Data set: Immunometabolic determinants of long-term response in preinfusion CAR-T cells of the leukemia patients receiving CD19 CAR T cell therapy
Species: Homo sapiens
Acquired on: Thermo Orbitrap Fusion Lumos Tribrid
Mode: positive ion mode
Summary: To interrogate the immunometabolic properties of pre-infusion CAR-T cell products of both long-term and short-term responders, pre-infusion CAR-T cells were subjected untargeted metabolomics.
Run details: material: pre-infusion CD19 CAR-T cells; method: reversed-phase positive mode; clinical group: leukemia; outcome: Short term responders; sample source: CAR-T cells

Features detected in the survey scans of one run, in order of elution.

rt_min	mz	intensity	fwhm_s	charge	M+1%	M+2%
12.03	830.7485	1.1e6	12	-	-	-
12.03	701.5597	9.4e5	9	1	42	-
12.03	774.6009	9.3e5	12	-	-	-
12.03	746.6065	8.7e5	12	1	55	-
12.03	785.6538	8.3e5	10	1	40	-
12.03	776.5796	6.4e5	3	-	-	-
12.03	836.6122	6.0e5	12	-	-	-
12.03	774.5628	4.8e5	4	1	31	-
12.03	759.6379	4.5e5	12	-	-	-
12.03	675.5440	4.2e5	13	1	68	-
12.03	184.0735	3.8e5	9	-	-	-
12.03	772.5488	3.4e5	5	-	-	-
12.03	155.1291	3.1e5	13	-	-	-
12.03	818.5923	3.1e5	9	1	79	-
12.03	772.5850	3.1e5	13	1	54	-
12.03	850.5944	2.9e5	12	1	38	-
12.03	466.3295	2.5e5	6	-	-	-
12.03	496.3401	2.1e5	12	-	-	-
12.03	704.5234	1.9e5	3	-	-	-
12.04	288.9219	6.0e5	3	-	-	-
12.04	306.8940	2.9e5	4	-	-	-
12.04	356.9094	1.8e5	2	-	-	-
12.05	110.0086	8.7e5	3	-	-	-
12.05	128.0192	8.2e5	3	-	-	-
12.05	220.9346	4.4e5	3	-	-	-
12.05	494.8120	3.5e5	3	-	-	-
12.05	169.0458	2.2e5	3	-	-	-
12.06	140.9956	1.3e6	3	-	-	-
12.06	141.9586	1.2e6	3	-	-	-
12.06	239.9668	1.1e6	2	-	-	-
12.06	182.9853	1.0e6	3	-	-	-
12.06	143.9590	1.0e6	3	-	-	-
12.06	275.9124	9.4e5	3	-	-	-
12.06	282.9052	7.5e5	2	-	-	-
12.06	399.7697	6.4e5	3	2	37	-
12.06	140.9616	6.2e5	3	-	-	-
12.06	257.9395	6.0e5	2	-	-	-
12.06	112.9783	5.7e5	3	-	-	-
12.06	300.8780	5.3e5	3	-	-	-
12.06	271.9165	4.9e5	3	-	-	-
